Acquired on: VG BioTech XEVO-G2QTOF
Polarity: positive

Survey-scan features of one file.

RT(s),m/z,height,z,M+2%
681,240.159,1.1e3,-,-
681,662.232,8.8e2,-,-
681,130.158,5.9e2,-,-
681,158.116,7.8e2,-,-
681,525.226,1.0e3,-,-
681,591.264,6.3e2,-,-
681,625.285,8.0e2,-,-
682,184.131,5.9e2,-,-
682,651.326,1.2e3,-,-
682,605.279,9.1e2,-,-
682,605.272,9.3e2,-,-
682,651.314,1.3e3,1,-
683,647.248,1.2e3,1,-
683,656.268,1.1e3,-,-
683,607.226,1.1e3,-,-
683,621.264,8.9e2,-,-
683,1253.550,1.0e3,1,-
683,611.300,7.8e2,-,-
683,695.290,7.2e2,-,-
683,621.271,7.4e2,-,-
684,1261.559,5.8e2,-,-
684,673.289,9.5e2,-,-
684,637.261,6.7e2,-,-
684,607.584,2.0e3,-,-
684,694.289,1.0e3,-,-
684,1253.509,6.3e2,-,-
684,638.274,1.6e3,-,-
684,647.252,6.7e2,1,-
684,624.274,6.3e2,-,-
684,657.291,8.6e2,-,-
684,1212.563,1.8e3,-,-
684,671.281,7.1e2,-,-
685,671.268,9.1e2,1,-
685,624.285,1.1e3,-,-
685,641.293,7.1e2,-,-
685,638.279,1.5e3,-,-
685,1253.531,1.3e3,-,-
685,621.269,9.2e2,-,-
685,657.275,8.2e2,-,-
685,274.138,1.5e3,-,-
